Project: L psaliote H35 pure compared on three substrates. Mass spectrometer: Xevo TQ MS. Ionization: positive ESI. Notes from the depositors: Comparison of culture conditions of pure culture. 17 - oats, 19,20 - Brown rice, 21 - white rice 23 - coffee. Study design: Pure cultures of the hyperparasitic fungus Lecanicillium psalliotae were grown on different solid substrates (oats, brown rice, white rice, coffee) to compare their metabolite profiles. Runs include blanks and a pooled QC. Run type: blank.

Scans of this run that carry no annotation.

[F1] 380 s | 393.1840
279.2244  100.0 / 353.1480  91.3 / 388.2012  87.5 / 95.0853  82.5 / 229.1863  78.8 / 145.0617  77.5 / 295.8878  65.4 / 285.2501  65.0 / 389.2007  65.0 / 217.1986  62.5 / 281.2003  60.0 / 355.1179  58.8 / 254.1768  55.0 / 81.0679  48.8

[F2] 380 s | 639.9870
431.3905  100.0 / 333.1872  97.2 / 638.2094  90.6 / 430.3824  84.1 / 133.0895  82.2 / 313.2642  68.5 / 220.0848  63.6 / 215.0080  60.7 / 119.0791  57.0 / 637.7341  57.0 / 621.4467  53.3 / 549.4316  50.5 / 482.3531  49.5 / 483.1837  47.6

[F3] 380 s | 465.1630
247.2517  100.0 / 263.1531  90.6 / 405.7150  87.0 / 214.0844  69.4 / 135.1151  67.0 / 413.3419  67.0 / 427.2629  64.7 / 185.1297  57.6 / 95.0906  56.5 / 170.0545  55.1 / 357.2115  54.1 / 338.0179  52.9 / 89.0606  49.3 / 258.2562  47.1

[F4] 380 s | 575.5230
262.2514  100.0 / 133.1037  22.4 / 313.2715  13.7 / 261.2212  12.5 / 263.2588  12.4 / 173.1326  12.1 / 346.2430  11.4 / 150.1330  10.9 / 189.1664  9.9 / 149.1350  8.8 / 312.2849  8.5 / 504.2733  8.5 / 92.0613  8.3 / 265.1014  7.7

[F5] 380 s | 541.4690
431.2722  100.0 / 487.3323  44.3 / 262.2530  37.8 / 443.2695  27.4 / 541.4634  26.7 / 432.2757  25.3 / 499.3303  15.5 / 261.2177  13.7 / 375.2133  13.5 / 501.3895  10.8 / 488.3394  10.0 / 444.2796  9.9 / 523.4564  9.5 / 387.2042  8.0

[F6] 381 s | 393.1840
354.1580  100.0 / 170.9977  98.3 / 119.0894  77.0 / 159.1127  77.0 / 387.1917  73.7 / 133.1004  71.6 / 184.0734  68.8 / 299.2552  68.8 / 353.1678  64.0 / 355.2358  63.2 / 129.1096  62.3 / 124.1105  59.0 / 165.1295  57.3 / 353.1350  57.3

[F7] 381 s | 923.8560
905.7299  100.0 / 891.7110  72.2 / 906.6868  61.8 / 595.4662  61.7 / 521.4589  51.0 / 892.7241  49.3 / 593.4511  35.4 / 689.2329  34.4 / 874.6968  32.1 / 293.1991  27.3 / 597.4922  27.2 / 873.6611  26.5 / 782.5965  23.9 / 247.1763  22.0

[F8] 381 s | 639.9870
638.4838  100.0 / 427.2841  58.5 / 430.3795  37.5 / 638.4623  27.8 / 357.1600  23.4 / 211.0930  22.9 / 245.1064  17.3 / 431.3795  15.4 / 515.2013  15.4 / 430.4018  15.3 / 331.1607  15.1 / 238.0807  14.3 / 387.1782  13.7 / 95.0864  12.6

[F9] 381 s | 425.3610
165.0911  100.0 / 205.1149  14.1 / 191.1034  13.4 / 163.1164  13.4 / 219.1385  13.4 / 137.0950  12.6 / 177.0890  12.3 / 149.0941  10.2 / 233.1537  9.5 / 289.2175  9.4 / 233.1418  9.0 / 401.3559  8.8 / 201.1277  8.4 / 109.1002  7.7

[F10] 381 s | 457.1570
363.1795  100.0 / 406.2766  45.8 / 411.1677  45.7 / 307.1121  26.5 / 285.0954  24.8 / 415.3695  24.0 / 403.2057  23.1 / 387.2000  22.7 / 411.1534  20.4 / 385.1902  20.1 / 412.1601  20.0 / 307.0977  19.7 / 403.2440  18.8 / 412.1773  17.2

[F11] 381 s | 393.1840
95.0872  100.0 / 73.0300  82.2 / 353.2225  80.5 / 279.0557  72.0 / 178.9572  69.5 / 351.1648  69.5 / 313.2907  65.9 / 133.1070  64.7 / 354.1558  54.9 / 117.0703  53.7 / 147.1195  53.7 / 159.1162  52.5 / 241.1958  51.2 / 145.1000  50.0

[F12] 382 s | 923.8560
891.7047  100.0 / 892.7067  61.4 / 592.5025  60.9 / 303.2245  55.8 / 892.7502  45.9 / 187.1436  39.1 / 905.7321  36.8 / 906.7258  32.4 / 597.4765  32.4 / 786.1623  31.3 / 223.0199  30.7 / 293.2097  29.6 / 385.3473  29.6 / 409.1540  26.2

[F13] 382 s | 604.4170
177.1274  100.0 / 263.1644  32.6 / 207.1033  29.1 / 121.0641  23.6 / 87.0450  23.0 / 178.1324  14.4 / 264.1671  9.3 / 219.1366  6.6 / 495.2645  5.5 / 602.4850  5.3 / 165.0956  5.3 / 208.1055  4.6 / 165.0845  4.5 / 443.1311  3.4

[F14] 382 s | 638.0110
430.3935  100.0 / 618.5358  84.4 / 416.2297  78.4 / 339.2870  62.7 / 619.4014  61.2 / 354.2774  58.3 / 619.5233  45.7 / 355.1642  44.3 / 89.0620  44.0 / 353.2722  41.1 / 251.0788  36.8 / 325.1146  35.9 / 341.2959  33.7 / 310.1547  33.6

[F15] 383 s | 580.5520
562.5176  100.0 / 282.2802  28.8 / 563.5292  22.2 / 264.2661  21.6 / 300.2924  19.9 / 545.5135  11.2 / 562.5569  10.4 / 565.5338  8.3 / 564.5325  8.3 / 371.2279  7.1 / 138.1413  7.0 / 147.0618  7.0 / 127.9787  6.8 / 314.2847  6.3

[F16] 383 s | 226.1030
99.9644  100.0 / 98.0667  90.2 / 101.9641  64.0 / 170.1020  53.0 / 100.9594  52.6 / 99.9730  51.8 / 125.0940  45.1 / 201.1710  44.5 / 134.0927  37.8 / 145.9572  30.5 / 98.9637  29.9 / 149.1211  24.4 / 186.1798  24.4 / 180.1821  23.2

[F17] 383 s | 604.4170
177.1283  100.0 / 263.1665  28.4 / 207.0998  27.9 / 121.0648  27.0 / 87.0446  17.4 / 565.3771  12.8 / 165.0927  11.4 / 178.1290  10.5 / 495.2650  8.3 / 321.2167  5.9 / 319.2275  4.9 / 602.4814  4.9 / 551.3268  4.5 / 219.1395  3.9

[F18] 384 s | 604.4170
177.1280  100.0 / 263.1653  40.8 / 207.1024  26.6 / 121.0644  22.7 / 165.0908  21.3 / 87.0443  21.1 / 178.1323  13.7 / 551.3221  8.9 / 219.1373  7.3 / 602.4836  7.3 / 495.2758  6.8 / 565.3860  6.3 / 264.1664  6.2 / 163.0744  4.8

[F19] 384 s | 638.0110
430.3846  100.0 / 337.2706  55.7 / 359.1768  45.1 / 559.2936  42.6 / 172.9900  41.9 / 213.0313  41.3 / 184.9958  40.7 / 355.1552  40.7 / 601.7880  40.7 / 279.2343  38.2 / 407.2245  37.7 / 621.4545  37.6 / 133.1016  36.3 / 636.3870  34.4

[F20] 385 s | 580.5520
562.5162  100.0 / 282.2825  53.2 / 264.2714  42.9 / 563.5176  38.6 / 149.0276  29.9 / 550.6996  23.0 / 300.2898  22.8 / 544.5127  16.0 / 543.2185  13.9 / 195.0661  12.7 / 354.1720  10.9 / 323.0027  10.7 / 545.5031  10.5 / 265.2739  9.5

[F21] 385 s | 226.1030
99.9692  100.0 / 100.9580  90.0 / 101.9656  88.7 / 143.9585  77.4 / 98.9612  70.4 / 210.0668  39.1 / 184.0894  34.8 / 149.0777  31.3 / 188.1043  30.4 / 187.1093  29.5 / 153.0651  27.0 / 189.1148  27.0 / 183.1148  23.5 / 196.1020  21.7

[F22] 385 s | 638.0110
242.0937  100.0 / 355.1577  99.8 / 145.1013  69.4 / 430.3796  62.2 / 497.3168  54.5 / 244.2174  52.7 / 325.1971  47.9 / 176.1567  46.7 / 131.0824  44.3 / 79.0571  43.7 / 340.1865  42.5 / 599.3681  42.5 / 335.2649  41.6 / 250.1554  37.1

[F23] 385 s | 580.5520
562.5210  100.0 / 563.5193  80.8 / 264.2708  35.5 / 282.2767  30.5 / 300.2940  28.2 / 580.5472  26.5 / 318.3099  16.4 / 544.4980  16.2 / 487.3269  13.0 / 411.7649  11.8 / 527.3722  11.8 / 252.2656  11.2 / 149.0237  10.7 / 411.7282  10.5

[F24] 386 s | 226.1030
99.9703  100.0 / 101.9656  51.3 / 98.9617  43.0 / 114.9793  29.2 / 139.9846  23.4 / 173.1265  20.3 / 119.0889  18.6 / 100.9584  18.4 / 101.9575  18.3 / 114.9607  18.2 / 153.0637  16.8 / 145.9534  15.8 / 71.0909  15.5 / 100.9670  13.5

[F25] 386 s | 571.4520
133.0872  100.0 / 262.2469  93.0 / 527.2128  61.4 / 303.2227  52.3 / 155.1136  43.7 / 569.3124  43.3 / 89.0616  33.3 / 87.0473  32.5 / 469.3834  29.3 / 227.1853  27.5 / 193.0520  25.2 / 347.1677  22.9 / 218.1993  22.5 / 386.2289  22.5

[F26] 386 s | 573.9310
262.2451  100.0 / 313.2751  92.6 / 227.0525  68.4 / 262.2573  59.0 / 419.2174  51.9 / 317.2512  45.0 / 151.1422  39.4 / 81.0687  38.0 / 135.1096  37.8 / 175.1484  34.6 / 377.2161  33.9 / 473.3120  32.5 / 241.1684  31.8 / 527.1984  31.1

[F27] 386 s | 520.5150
264.2694  100.0 / 477.2714  11.0 / 265.2722  9.9 / 480.5074  8.4 / 226.1163  7.0 / 476.3202  6.7 / 487.3731  6.2 / 438.1422  5.9 / 439.1515  5.7 / 490.4881  5.7 / 133.0963  5.3 / 397.1245  5.3 / 252.2703  5.0 / 442.1671  4.8

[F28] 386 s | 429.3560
388.0834  100.0 / 165.0922  52.0 / 390.0821  38.6 / 389.0890  25.0 / 205.1194  15.0 / 383.1332  13.6 / 388.2049  12.6 / 174.9755  11.5 / 225.1087  11.3 / 412.2954  11.0 / 163.1132  10.0 / 391.2209  9.9 / 363.1766  8.7 / 149.1005  8.0

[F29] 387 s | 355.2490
109.1003  100.0 / 151.0061  60.4 / 267.0069  52.8 / 131.0802  35.0 / 246.2282  34.0 / 301.0529  31.5 / 245.2286  29.0 / 85.1009  26.9 / 325.2139  26.4 / 263.2347  23.4 / 91.0531  22.3 / 313.2119  21.3 / 281.2445  19.3 / 254.8689  18.8

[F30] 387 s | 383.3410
149.1199  100.0 / 147.1188  91.6 / 161.1308  65.0 / 313.2894  60.2 / 341.1039  40.5 / 119.0888  37.6 / 133.1023  35.8 / 341.3725  34.2 / 215.1836  30.3 / 287.2683  24.0 / 243.1980  23.2 / 163.1468  22.8 / 326.2234  22.0 / 369.2888  21.6

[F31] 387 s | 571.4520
89.0616  100.0 / 262.2523  25.1 / 419.4046  22.1 / 492.3297  19.8 / 459.2961  17.5 / 569.3306  17.5 / 333.1903  16.7 / 149.1297  15.4 / 177.1130  15.2 / 525.2828  13.6 / 527.3882  13.6 / 219.0762  13.4 / 73.0256  13.0 / 319.2234  11.6

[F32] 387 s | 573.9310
262.2542  100.0 / 569.3102  45.3 / 263.2547  44.7 / 250.2586  42.3 / 263.2374  40.2 / 135.1194  39.3 / 123.1184  38.8 / 557.4611  38.3 / 314.2544  35.3 / 171.1359  31.3 / 367.2168  30.3 / 279.2348  29.9 / 264.2759  29.3 / 317.2495  29.3

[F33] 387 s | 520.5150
264.2664  100.0 / 265.2750  15.3 / 503.4560  10.7 / 480.5117  10.2 / 282.2816  8.1 / 440.1492  7.3 / 439.1648  6.9 / 438.1569  5.3 / 252.2678  5.3 / 463.3393  5.2 / 405.1678  5.0 / 104.1087  4.9 / 483.2356  4.0 / 184.0748  3.5

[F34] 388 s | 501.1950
501.1916  100.0 / 264.2708  10.7 / 123.0853  6.9 / 459.0936  3.4 / 494.1684  3.1 / 131.0892  2.2 / 337.1053  2.1 / 443.2601  2.0 / 73.0275  1.6 / 347.1676  1.5 / 300.0146  1.4 / 312.1061  1.4 / 420.3217  1.4 / 442.2945  1.3

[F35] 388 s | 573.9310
262.2520  100.0 / 313.2641  75.0 / 333.1860  28.8 / 191.1872  27.4 / 250.2541  26.4 / 177.1116  25.9 / 199.0984  25.9 / 263.2412  24.5 / 133.0840  24.0 / 313.2852  24.0 / 97.1037  22.2 / 493.1997  19.3 / 226.1542  17.4 / 123.1171  17.0

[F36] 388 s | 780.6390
184.0740  100.0 / 124.9987  6.8 / 86.0992  6.6 / 265.9962  4.6 / 185.0774  4.1 / 597.4835  1.8 / 640.5022  1.8 / 121.1043  1.6 / 163.0437  1.6 / 453.4247  1.6 / 313.2803  1.5 / 780.6466  1.5 / 639.4908  1.5 / 186.0809  1.4

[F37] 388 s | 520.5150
264.2699  100.0 / 282.2801  26.6 / 265.2727  20.2 / 480.5182  18.1 / 252.2685  15.6 / 256.2629  11.4 / 438.1558  8.2 / 480.4914  8.2 / 258.2681  7.4 / 184.0707  7.2 / 89.0651  5.8 / 81.0700  5.5 / 133.0811  5.2 / 396.1315  4.7

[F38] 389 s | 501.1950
501.1896  100.0 / 264.2724  14.0 / 483.4458  7.6 / 444.2572  4.1 / 239.1564  3.9 / 264.2574  3.4 / 265.2714  2.5 / 388.2146  2.5 / 359.1913  1.9 / 97.1019  1.8 / 378.1501  1.8 / 271.7283  1.7 / 280.9568  1.6 / 455.1598  1.6

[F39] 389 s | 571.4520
571.4473  100.0 / 133.0875  45.2 / 89.0599  37.0 / 163.0768  34.1 / 569.3145  30.0 / 375.2025  28.8 / 374.1961  28.3 / 315.2003  24.7 / 483.3661  24.2 / 556.5483  20.5 / 177.1162  19.7 / 257.1870  19.7 / 400.0059  18.9 / 474.4016  18.9

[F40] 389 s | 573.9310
263.2565  100.0 / 263.2372  44.3 / 93.0698  39.8 / 521.4560  39.8 / 261.2252  37.5 / 148.1240  36.9 / 123.1112  35.7 / 421.2398  31.5 / 105.0700  30.3 / 331.1912  30.3 / 527.2203  29.7 / 159.1227  29.1 / 89.0585  27.9 / 333.1842  27.6

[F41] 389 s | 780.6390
184.0734  100.0 / 86.0975  13.1 / 185.0850  4.2 / 669.5805  2.8 / 125.0067  2.6 / 185.0735  2.3 / 778.5300  2.3 / 243.1767  1.6 / 675.2059  1.6 / 177.0508  1.4 / 385.1405  1.4 / 453.3667  1.3 / 123.0859  1.3 / 262.1017  1.3

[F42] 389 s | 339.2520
301.0747  100.0 / 95.0861  10.7 / 67.0520  10.2 / 121.0997  9.5 / 305.2292  9.5 / 85.0951  8.6 / 228.0464  7.6 / 247.2427  6.6 / 302.0781  6.2 / 265.2492  6.0 / 83.0883  5.6 / 280.1139  5.6 / 149.1372  5.5 / 177.1676  5.5

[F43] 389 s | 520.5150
264.2682  100.0 / 265.2752  26.1 / 282.2790  13.7 / 252.2674  12.9 / 438.1391  10.0 / 480.5184  9.4 / 170.1213  6.3 / 429.0719  5.9 / 263.0643  5.2 / 440.1592  4.2 / 89.0622  4.2 / 184.0779  4.0 / 399.2424  3.4 / 438.1684  3.4

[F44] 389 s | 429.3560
165.0885  100.0 / 414.2575  40.4 / 375.2166  33.4 / 217.1053  25.7 / 173.0981  23.1 / 311.2941  21.0 / 331.1220  19.4 / 411.3698  17.7 / 230.0276  17.0 / 402.3223  15.0 / 385.0710  14.8 / 318.1403  14.7 / 401.3609  14.7 / 187.1135  13.7

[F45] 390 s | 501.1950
501.1911  100.0 / 264.2647  13.8 / 265.2680  4.7 / 196.0959  2.5 / 223.0320  2.1 / 196.1937  1.7 / 373.1480  1.7 / 167.0618  1.6 / 244.9981  1.6 / 331.2309  1.5 / 463.1346  1.5 / 229.0000  1.5 / 245.1188  1.3 / 347.7364  1.3

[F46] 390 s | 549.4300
102.0661  100.0 / 177.1098  94.5 / 377.2019  92.9 / 133.0887  80.5 / 89.0590  75.3 / 469.3608  61.9 / 526.8580  56.8 / 495.2744  53.6 / 124.0814  43.3 / 547.4664  42.3 / 371.1224  38.2 / 319.1302  36.1 / 518.3450  36.1 / 333.1855  35.1

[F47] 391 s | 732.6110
89.0591  100.0 / 91.0579  64.8 / 111.0454  51.6 / 703.3705  51.6 / 184.0646  43.2 / 165.1360  39.7 / 692.6740  37.6 / 453.1733  36.2 / 573.4855  35.2 / 382.2086  34.1 / 155.0755  30.7 / 262.2618  29.8 / 109.1034  29.3 / 149.1302  29.3

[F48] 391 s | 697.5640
319.2213  100.0 / 638.4678  53.4 / 637.5001  53.1 / 391.2014  43.3 / 339.2772  40.3 / 387.2050  38.1 / 637.4750  34.6 / 417.2467  32.6 / 681.4185  30.0 / 285.1205  28.9 / 109.1032  26.7 / 638.4335  18.9 / 337.2572  18.7 / 481.2225  18.3

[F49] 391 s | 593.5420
107.0885  100.0 / 245.2242  96.0 / 133.1048  90.0 / 95.0892  83.0 / 123.1179  80.0 / 574.5717  78.0 / 109.1050  70.1 / 81.0720  69.0 / 281.2485  59.0 / 71.0878  53.0 / 442.3451  53.0 / 151.1513  52.0 / 263.2415  48.7 / 235.2353  44.0

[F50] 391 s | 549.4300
133.0798  100.0 / 89.0591  81.0 / 532.4050  68.2 / 296.2090  62.3 / 509.5416  62.3 / 80.0564  54.1 / 240.1496  54.1 / 429.2165  53.0 / 420.2430  50.6 / 102.0664  50.4 / 503.1455  47.0 / 508.5368  43.8 / 73.0648  42.1 / 389.2073  39.0

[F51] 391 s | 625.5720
313.2690  100.0 / 593.5190  68.3 / 355.2816  29.9 / 369.3088  27.0 / 426.2045  23.9 / 71.0440  22.2 / 593.4930  21.7 / 86.0594  20.2 / 319.2214  17.3 / 594.5273  17.0 / 314.2862  16.0 / 559.2986  15.1 / 607.5298  14.8 / 609.2730  14.2

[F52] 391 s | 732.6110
379.1898  100.0 / 360.2020  68.4 / 475.3728  58.3 / 591.4825  53.3 / 73.0706  51.8 / 592.4749  51.8 / 393.2031  50.4 / 149.0291  47.5 / 309.0830  45.3 / 421.1744  41.7 / 617.5200  38.8 / 573.4529  34.5 / 155.0749  32.4 / 173.0777  32.4

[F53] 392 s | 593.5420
109.1016  100.0 / 453.7059  100.0 / 263.2341  89.9 / 81.0688  78.9 / 107.0845  78.9 / 248.2418  68.8 / 313.2702  63.3 / 548.2692  60.6 / 281.2412  60.4 / 175.1554  52.3 / 264.2360  51.4 / 264.2682  51.4 / 121.0990  49.2 / 151.1072  45.9

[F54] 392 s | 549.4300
133.0875  100.0 / 549.4228  57.5 / 89.0603  53.8 / 425.1531  38.7 / 211.0915  37.7 / 397.2968  36.8 / 495.2873  35.9 / 229.0354  34.9 / 121.1022  34.0 / 207.0920  34.0 / 428.1261  34.0 / 169.1924  33.0 / 385.2599  33.0 / 506.1645  33.0

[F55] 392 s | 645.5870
554.5088  100.0 / 367.3189  36.0 / 173.1333  32.8 / 519.4449  31.3 / 519.3605  28.1 / 628.5385  22.8 / 261.2199  20.2 / 491.4100  19.7 / 571.2657  19.4 / 333.2425  18.8 / 553.4978  18.3 / 207.2191  16.2 / 492.3788  14.2 / 177.0499  13.8

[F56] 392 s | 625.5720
313.2733  100.0 / 593.5089  80.5 / 337.2669  71.2 / 594.5207  46.1 / 263.2342  42.2 / 177.0549  35.9 / 84.0930  34.1 / 369.2914  32.2 / 112.0480  31.7 / 575.5072  31.7 / 187.1755  31.1 / 121.0949  30.2 / 247.1429  28.1 / 370.3025  27.0

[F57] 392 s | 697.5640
387.2072  100.0 / 637.4359  86.2 / 319.2176  79.3 / 640.5101  72.4 / 637.4752  66.6 / 385.1738  57.1 / 241.1058  39.6 / 619.5432  34.3 / 601.5408  34.2 / 619.5219  33.4 / 403.2783  32.8 / 339.2829  30.7 / 639.5146  29.4 / 384.1961  27.3

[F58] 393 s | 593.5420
593.5500  100.0 / 95.0859  69.1 / 309.3090  59.9 / 282.2806  55.5 / 574.5483  49.3 / 159.1155  48.1 / 97.1013  43.8 / 173.1362  40.1 / 161.1382  37.5 / 179.0187  35.2 / 133.1022  33.7 / 81.0706  31.5 / 85.1026  31.4 / 73.0293  30.2

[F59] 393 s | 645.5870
553.5057  100.0 / 191.1796  74.3 / 95.0871  68.9 / 367.3187  67.7 / 627.5126  63.9 / 97.1031  61.2 / 519.3598  58.2 / 627.5537  54.3 / 189.1201  54.1 / 368.3309  46.9 / 152.0073  44.6 / 261.2285  42.7 / 367.3371  42.7 / 165.1517  39.2

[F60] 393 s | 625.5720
313.2778  100.0 / 369.3074  41.1 / 135.1183  39.0 / 81.0701  29.1 / 109.0996  26.3 / 175.1537  23.1 / 314.2898  22.2 / 263.2324  20.6 / 291.1892  19.2 / 245.2243  18.9 / 472.2627  18.4 / 459.4068  15.6 / 355.2801  15.4 / 265.2583  13.7

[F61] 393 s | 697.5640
319.2185  100.0 / 637.4827  83.4 / 387.2027  40.9 / 639.4764  35.8 / 391.2005  33.7 / 67.0565  33.0 / 339.2895  31.8 / 556.3616  31.8 / 639.5041  29.1 / 461.2372  27.2 / 175.0987  21.8 / 459.2210  21.4 / 697.5617  20.5 / 385.1877  19.4

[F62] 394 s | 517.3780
264.2712  100.0 / 264.2544  21.4 / 363.1694  17.3 / 309.0919  14.3 / 307.1111  11.7 / 387.1987  10.5 / 397.1450  9.6 / 254.2343  9.6 / 438.1599  9.6 / 364.1824  8.5 / 480.5182  8.0 / 162.0568  7.3 / 226.1557  7.3 / 416.1579  7.2

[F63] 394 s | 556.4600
133.0848  100.0 / 89.0616  67.1 / 415.3889  49.2 / 371.2251  46.5 / 137.1309  39.1 / 523.4517  33.5 / 177.1183  32.7 / 541.4398  27.3 / 411.3665  27.1 / 443.2846  25.0 / 387.2163  21.8 / 493.3846  19.4 / 265.1613  18.2 / 221.1340  17.0

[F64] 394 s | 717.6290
207.1227  100.0 / 545.2823  83.6 / 701.2319  83.6 / 414.7787  78.2 / 184.0696  72.7 / 189.1608  72.7 / 630.5054  60.0 / 252.1299  58.2 / 379.2025  54.5 / 533.3536  52.7 / 466.2690  43.6 / 487.3322  43.6 / 589.4899  43.6 / 612.8963  43.6

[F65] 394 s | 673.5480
585.4042  100.0 / 395.2764  51.5 / 544.3911  47.4 / 586.4152  42.0 / 129.1053  34.3 / 129.0621  30.0 / 379.2911  30.0 / 335.2172  29.3 / 615.4951  23.7 / 391.1980  22.3 / 335.1776  22.0 / 135.1114  20.0 / 655.4792  19.4 / 527.3027  18.7

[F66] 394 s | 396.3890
355.1181  100.0 / 129.0646  96.3 / 83.0892  92.6 / 340.3594  88.9 / 203.1829  82.7 / 243.2162  67.9 / 341.0130  65.4 / 254.2082  60.5 / 262.2223  59.3 / 272.2377  58.0 / 130.1585  51.8 / 354.3667  49.4 / 339.1918  44.5 / 111.1167  43.2

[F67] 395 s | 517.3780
517.3707  100.0 / 264.2680  17.0 / 89.0628  4.4 / 397.1314  3.9 / 147.1162  3.6 / 305.2007  3.0 / 327.2184  2.7 / 419.2419  2.5 / 178.1367  2.4 / 456.1749  2.0 / 173.1320  1.9 / 205.0776  1.9 / 363.1722  1.9 / 252.2697  1.8

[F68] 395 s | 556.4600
399.3192  100.0 / 541.4602  82.4 / 538.5031  76.8 / 385.1493  66.8 / 417.3418  54.7 / 251.1931  46.3 / 505.4423  42.6 / 174.1399  38.7 / 501.2925  38.0 / 539.4328  36.9 / 523.4465  35.0 / 147.1164  31.9 / 149.1309  31.9 / 133.0780  31.6

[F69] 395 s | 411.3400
371.1721  100.0 / 348.1595  78.5 / 135.1152  66.5 / 160.1223  62.8 / 396.3773  54.4 / 371.1472  53.5 / 175.1106  53.2 / 364.1729  53.2 / 349.7015  50.8 / 275.2711  49.6 / 194.0508  47.1 / 299.2362  47.1 / 393.3415  45.3 / 393.3593  45.3

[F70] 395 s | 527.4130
102.1279  100.0 / 177.1114  29.8 / 133.0812  22.2 / 102.1366  19.3 / 89.0588  14.6 / 471.3317  13.8 / 340.1673  13.7 / 430.1487  13.1 / 103.1387  11.5 / 349.1852  10.6 / 79.0561  9.7 / 384.2324  9.1 / 509.4769  9.0 / 143.9941  8.8

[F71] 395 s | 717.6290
717.6369  100.0 / 379.1985  94.8 / 184.0708  73.8 / 619.4648  65.2 / 489.3066  52.9 / 211.1430  51.7 / 437.3259  50.8 / 674.3762  49.2 / 405.2034  40.6 / 201.0257  39.4 / 353.1387  39.4 / 407.2355  36.9 / 387.1735  34.5 / 655.4404  34.5

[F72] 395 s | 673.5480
585.4169  100.0 / 631.4200  51.4 / 463.2284  49.2 / 394.3423  41.6 / 379.2800  40.5 / 615.4998  39.8 / 337.2711  28.9 / 586.4190  28.6 / 177.0539  28.2 / 129.0997  26.0 / 393.3480  26.0 / 585.4465  22.4 / 335.2085  19.8 / 135.1113  17.7

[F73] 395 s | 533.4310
121.1038  100.0 / 291.1821  93.3 / 318.7881  85.6 / 487.4581  83.8 / 408.7807  79.0 / 453.7859  78.7 / 361.7973  51.4 / 453.8133  39.3 / 292.2318  37.1 / 379.7939  34.3 / 447.3065  34.3 / 381.1013  33.3 / 428.2454  31.4 / 159.1172  30.5

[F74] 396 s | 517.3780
517.3702  100.0 / 264.2716  72.4 / 363.1773  16.0 / 95.0879  15.6 / 397.1333  11.4 / 499.3856  6.0 / 439.7249  4.8 / 268.9798  4.1 / 461.4211  4.1 / 438.1597  4.0 / 403.1356  3.6 / 502.4199  3.4 / 191.0864  3.1 / 245.0244  3.1

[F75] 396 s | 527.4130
102.1273  100.0 / 421.2418  30.0 / 89.0570  25.7 / 189.0646  23.9 / 177.1082  17.4 / 133.0893  15.6 / 527.4141  11.0 / 193.0510  10.1 / 341.1753  10.1 / 199.1509  8.9 / 487.4070  8.9 / 315.2245  8.3 / 329.2155  8.0 / 511.3754  7.3

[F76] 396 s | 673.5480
585.3964  100.0 / 585.4203  61.5 / 544.4125  55.2 / 379.2831  53.0 / 322.1723  44.0 / 656.5012  40.7 / 586.4116  32.3 / 177.0528  31.7 / 379.3058  29.0 / 391.2377  29.0 / 184.0752  27.3 / 395.2688  26.7 / 407.2650  26.2 / 393.3615  24.0

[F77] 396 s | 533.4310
318.7870  100.0 / 361.8014  61.0 / 453.7827  57.9 / 408.7928  57.2 / 174.9711  55.2 / 363.7720  40.1 / 317.8180  39.3 / 190.1656  37.2 / 188.9770  36.5 / 105.0743  33.1 / 531.3768  31.0 / 514.3101  29.6 / 476.4216  28.3 / 109.0932  26.2

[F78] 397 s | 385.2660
245.0164  100.0 / 191.1803  95.4 / 369.3058  90.7 / 175.1468  75.2 / 189.1669  64.4 / 359.3052  60.2 / 133.1046  56.4 / 161.1367  53.4 / 135.1198  51.3 / 218.1992  51.1 / 187.1512  48.8 / 302.9997  46.6 / 130.0704  45.4 / 97.0685  43.2

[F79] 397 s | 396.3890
289.7518  100.0 / 378.3219  93.6 / 203.1795  80.6 / 88.0787  79.6 / 257.2281  75.3 / 173.1380  68.9 / 121.1050  61.3 / 256.2076  57.0 / 171.1099  53.8 / 355.3828  49.5 / 109.1086  46.2 / 354.3684  46.2 / 105.0791  45.2 / 164.1487  45.2

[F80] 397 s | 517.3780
517.3726  100.0 / 264.2693  18.7 / 252.2775  4.2 / 282.2856  3.6 / 363.1665  3.6 / 256.2563  3.6 / 361.6683  3.6 / 261.2262  3.4 / 480.5136  3.3 / 282.2675  3.2 / 265.0635  3.0 / 397.1305  3.0 / 438.1653  2.9 / 500.4461  2.7

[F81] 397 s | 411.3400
371.1618  100.0 / 147.1148  33.0 / 281.1909  27.5 / 367.1194  26.3 / 169.0147  25.0 / 191.1837  25.0 / 81.0723  20.8 / 121.0619  20.1 / 372.1633  18.9 / 276.2683  17.7 / 241.1871  17.1 / 273.2445  17.1 / 150.1329  16.5 / 205.1985  16.5

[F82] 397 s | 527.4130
102.1284  100.0 / 223.1423  29.5 / 317.2377  18.6 / 483.1912  15.3 / 376.1188  8.4 / 181.1581  7.3 / 487.3805  7.3 / 488.3834  6.9 / 421.1411  6.7 / 173.0766  6.0 / 458.1251  5.8 / 471.5358  5.1 / 224.1515  4.9 / 109.1046  4.7

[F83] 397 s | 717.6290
652.4741  100.0 / 605.3162  71.2 / 436.2871  69.2 / 121.0949  58.7 / 220.2113  55.8 / 333.2343  55.8 / 159.1171  51.9 / 121.1037  49.0 / 645.2697  42.3 / 333.1616  41.7 / 411.3607  40.4 / 576.5076  40.4 / 592.4370  40.4 / 646.4520  38.5

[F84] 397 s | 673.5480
585.4224  100.0 / 393.3404  84.7 / 615.5075  62.6 / 184.0817  52.6 / 395.2848  44.2 / 265.1432  31.1 / 445.3249  30.1 / 111.0782  29.2 / 259.1649  28.7 / 135.1199  27.9 / 586.4153  25.8 / 177.0573  25.4 / 379.2825  25.4 / 107.0844  23.9

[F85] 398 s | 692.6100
691.5481  100.0 / 692.5511  63.8

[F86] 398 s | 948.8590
339.2891  100.0 / 653.4808  82.9 / 591.5335  60.5 / 327.2884  58.9 / 597.8480  35.7 / 654.4682  33.4 / 133.0895  18.2 / 655.4990  17.9 / 189.1516  17.8 / 327.3007  17.4 / 89.0578  14.1 / 792.3103  13.5 / 87.0468  12.8 / 654.4957  12.2

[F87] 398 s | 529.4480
102.1287  100.0 / 376.2773  6.5 / 147.1214  5.7 / 179.1418  5.1 / 339.1610  5.1 / 278.1397  4.8 / 208.0750  4.4 / 289.0989  4.3 / 284.2415  3.7 / 522.4838  3.1 / 111.1171  3.0 / 265.2537  3.0 / 450.2246  3.0 / 203.1061  2.7

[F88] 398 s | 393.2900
268.1808  100.0 / 269.1835  26.6 / 253.1621  13.5 / 354.3630  12.9 / 354.3811  11.7 / 109.1026  10.0 / 281.1810  9.1 / 95.0842  8.9 / 143.0761  7.4 / 199.1480  7.3 / 175.1446  6.8 / 251.1578  6.4 / 270.1887  6.4 / 239.1485  6.3

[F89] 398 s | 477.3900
477.3927  100.0 / 93.0672  12.2 / 137.0637  11.5 / 163.1508  9.3 / 121.0987  7.8 / 135.1091  7.3 / 265.2514  7.3 / 81.0711  6.8 / 403.3541  6.1 / 459.3905  5.7 / 221.1481  5.5 / 109.1003  4.9 / 298.1185  4.7 / 349.2749  4.7

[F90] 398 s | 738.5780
597.4854  100.0 / 598.4891  49.0 / 263.2331  6.4 / 599.4900  6.0 / 459.3862  4.3 / 599.5189  3.9 / 293.2222  2.7 / 599.4610  2.4 / 127.0751  2.3 / 131.0641  2.2 / 602.0931  2.1 / 177.0602  2.0 / 337.2690  2.0 / 600.5220  1.8

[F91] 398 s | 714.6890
619.5228  100.0 / 561.4538  72.2 / 339.2922  43.2 / 357.1364  30.8 / 309.2621  21.3 / 575.5157  20.7 / 611.7121  20.7 / 383.2750  20.1 / 559.4255  20.1 / 355.2766  19.5 / 387.2456  18.9 / 493.3765  18.9 / 699.5150  18.9 / 603.5236  18.3
